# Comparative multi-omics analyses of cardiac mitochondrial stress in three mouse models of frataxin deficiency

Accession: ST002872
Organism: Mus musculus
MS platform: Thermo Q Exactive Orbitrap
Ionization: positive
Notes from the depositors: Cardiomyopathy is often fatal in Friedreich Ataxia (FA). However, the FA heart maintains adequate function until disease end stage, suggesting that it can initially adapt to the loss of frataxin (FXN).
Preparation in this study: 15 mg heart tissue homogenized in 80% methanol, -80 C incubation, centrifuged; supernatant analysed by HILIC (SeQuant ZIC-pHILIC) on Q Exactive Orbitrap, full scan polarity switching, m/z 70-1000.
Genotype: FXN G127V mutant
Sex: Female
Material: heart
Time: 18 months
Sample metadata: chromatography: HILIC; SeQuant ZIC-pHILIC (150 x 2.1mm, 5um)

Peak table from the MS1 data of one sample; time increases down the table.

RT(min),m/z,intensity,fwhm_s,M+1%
2.49,152.057,2.8e4,74,-
2.49,356.280,2.8e4,13,-
2.52,418.265,8.3e4,12,-
2.52,348.326,5.3e4,27,-
2.52,366.264,4.5e4,18,-
2.52,246.243,4.4e4,16,-
2.52,351.002,4.3e4,13,-
2.52,200.128,3.8e4,16,-
2.52,340.197,3.4e4,12,-
2.52,244.191,2.6e4,7,-
2.54,186.113,3.1e5,10,11
2.54,297.202,4.9e4,8,-
2.54,368.228,4.4e4,9,-
2.54,148.076,3.4e4,9,-
2.54,190.144,2.8e4,12,-
2.54,140.071,2.7e4,23,-
2.54,398.275,2.7e4,7,-
2.56,414.322,6.1e4,21,-
2.56,323.170,5.2e4,10,-
2.56,260.095,3.3e4,7,-
2.58,164.107,1.5e5,14,-
2.58,277.105,7.7e4,10,-
2.58,146.097,4.0e4,12,-
2.58,289.140,3.5e4,13,-
2.60,173.129,2.5e5,9,-
2.60,174.149,1.1e5,12,-
2.60,374.239,9.3e4,12,-
2.60,379.194,3.6e4,9,-
2.60,284.331,3.5e4,30,-
2.60,174.092,2.9e4,21,-
2.60,238.165,2.9e4,12,-
2.62,234.206,1.4e5,12,-
2.62,412.306,1.1e5,20,27
2.62,340.248,9.9e4,17,-
2.62,294.191,6.4e4,12,-
2.62,153.139,4.4e4,29,-
2.62,180.102,4.2e4,26,-
2.62,191.082,4.2e4,16,-
2.62,291.182,3.4e4,9,-
2.62,233.100,3.3e4,5,-
2.62,130.065,2.7e4,12,-
2.62,357.212,2.5e4,10,-
2.65,233.129,2.6e5,10,-
2.65,132.077,1.5e5,7,-
2.65,331.205,1.4e5,12,27
2.65,126.022,7.8e4,5,-
2.65,160.097,5.3e4,26,-
2.65,330.264,4.6e4,14,-
2.65,114.062,4.6e4,17,-
2.65,156.102,3.5e4,123,-
2.65,157.084,2.6e4,7,-
2.67,320.295,3.6e4,29,-
2.69,152.107,6.1e4,31,-
2.69,315.148,5.2e4,10,-
2.69,106.065,2.6e4,6,-
2.69,202.144,2.5e4,30,-
2.69,149.023,2.5e4,30,-
2.71,104.107,3.1e5,37,-
2.71,221.111,2.9e5,18,14
2.71,124.076,2.3e5,10,-
2.71,233.079,9.3e4,8,-
2.71,335.168,9.2e4,9,-
2.71,253.175,6.2e4,6,-
2.71,177.112,5.1e4,8,-
2.71,126.091,4.1e4,30,-
2.71,290.944,3.5e4,9,-
2.71,140.069,3.1e4,25,-
2.71,279.144,2.5e4,8,-
2.73,386.290,2.6e5,18,22
2.73,274.012,1.8e5,10,-
2.73,388.306,1.4e5,20,22
2.73,204.106,1.2e5,9,-
2.73,330.212,8.8e4,10,-
2.73,317.963,7.4e4,10,-
2.73,442.982,6.8e4,8,-
2.73,313.186,5.7e4,9,-
2.73,305.128,5.7e4,9,-
2.73,141.102,5.5e4,24,-
2.73,223.075,5.4e4,5,-
2.73,133.086,4.9e4,10,-
2.73,248.959,4.9e4,9,-
2.73,185.129,4.5e4,10,-
2.73,256.061,3.4e4,8,-
2.73,228.030,3.1e4,5,-
2.73,89.060,2.8e4,14,-
2.73,500.306,2.8e4,12,-
2.73,137.107,2.5e4,14,-
2.75,114.062,4.8e4,45,-
2.75,163.087,2.8e4,128,-
2.78,384.274,1.3e5,18,27
2.78,178.090,1.3e5,8,-
2.78,517.331,2.9e4,13,-
2.80,314.233,1.7e5,17,23
2.80,172.097,1.7e5,10,-
2.80,125.107,1.3e5,29,-
2.80,232.044,5.8e4,8,-
2.80,216.123,4.9e4,13,-
2.80,184.108,3.6e4,9,-
2.80,209.138,3.3e4,7,-
2.80,281.090,2.8e4,5,-
2.80,424.185,2.7e4,5,-
2.82,244.035,1.8e5,8,-
2.82,203.008,1.4e5,8,-
2.82,254.115,8.0e4,9,-
2.82,209.013,2.9e4,33,-
2.82,250.165,2.9e4,10,-
2.82,182.093,2.7e4,94,-
2.82,151.050,2.5e4,178,-
2.84,176.128,1.5e5,8,-
2.84,183.149,4.3e4,12,-
2.86,238.111,1.3e5,8,-
2.86,317.189,3.1e4,10,-
2.86,211.112,2.9e4,5,-
2.89,146.118,2.0e5,21,-
2.89,291.141,1.3e5,8,-
2.89,285.229,1.2e5,8,-
2.89,302.233,1.0e5,12,-
2.89,316.112,8.3e4,13,-
2.89,269.160,8.1e4,8,-
2.89,272.233,5.5e4,9,-
2.89,314.218,4.6e4,7,-
2.89,249.158,3.8e4,8,-
2.89,316.197,2.9e4,5,-
2.91,200.092,7.6e4,8,-
2.91,286.186,5.0e4,7,-
2.93,218.102,2.3e5,10,-
2.93,266.173,2.0e5,7,-
2.93,232.191,4.3e4,8,-
2.93,382.259,3.7e4,18,-
2.93,201.124,3.2e4,35,-
2.93,210.113,3.0e4,24,-
2.93,118.065,2.9e4,159,-
2.95,192.087,2.8e5,5,-
2.95,130.086,2.6e5,8,-
2.95,300.201,1.7e5,5,-
2.95,356.243,1.6e5,7,-
2.95,298.201,1.6e5,5,-
2.95,302.244,1.1e5,7,-
2.95,133.086,1.0e5,5,-
2.95,111.092,9.9e4,9,-
2.95,89.060,9.8e4,5,-
2.95,531.310,8.8e4,7,-
2.95,189.053,8.8e4,5,-
2.95,198.185,8.1e4,5,-
2.95,300.217,6.8e4,8,-
2.95,169.134,5.6e4,10,-
2.95,204.123,5.5e4,22,-
2.95,174.113,4.9e4,9,-
2.95,310.200,4.9e4,5,-
2.95,241.109,4.9e4,5,-
2.95,175.108,4.6e4,8,-
2.95,197.128,4.5e4,13,-
2.95,222.149,4.5e4,10,-
2.95,332.072,4.5e4,5,-
2.95,252.159,4.2e4,7,-
2.95,346.259,4.0e4,7,-
2.95,578.339,3.9e4,5,-
2.95,302.215,3.5e4,5,-
2.95,298.186,3.3e4,12,-
2.97,131.082,2.9e5,94,-
2.97,533.326,1.9e5,10,27
2.97,161.092,1.6e5,5,-
2.97,342.239,8.9e4,7,-
2.97,353.232,8.3e4,8,-
2.97,264.232,7.2e4,13,-
2.97,534.312,6.3e4,5,-
2.97,360.101,6.3e4,5,-
2.97,265.140,6.0e4,5,-
2.97,516.300,4.9e4,7,-
2.97,404.301,4.7e4,5,-
2.97,183.113,4.2e4,14,-
2.97,202.108,4.1e4,39,-
2.97,140.071,3.0e4,28,-
2.97,107.070,2.9e4,41,-
2.97,480.278,2.8e4,7,-
2.97,203.103,2.7e4,9,-
2.99,307.121,1.9e5,8,-
2.99,350.117,1.7e5,8,18
2.99,323.225,1.2e5,5,-
2.99,274.184,8.1e4,8,-
2.99,490.286,8.1e4,7,-
2.99,248.164,7.6e4,9,-
2.99,134.071,6.0e4,28,-
2.99,206.140,5.3e4,10,-
2.99,309.118,5.2e4,7,-
2.99,538.282,3.5e4,9,-
2.99,212.165,3.4e4,8,-
2.99,234.149,3.4e4,25,-
2.99,225.133,3.3e4,8,-
2.99,270.191,2.6e4,7,-
2.99,238.144,2.5e4,8,-
3.02,155.118,1.2e5,22,-
3.02,230.175,5.0e4,8,-
3.02,284.186,2.7e4,9,-
3.06,162.113,1.8e5,20,-
3.06,157.097,4.3e4,129,-
3.10,192.945,4.3e4,113,-
3.17,298.097,3.3e5,30,-
3.17,446.260,4.2e4,27,-
3.19,261.106,7.8e4,27,-
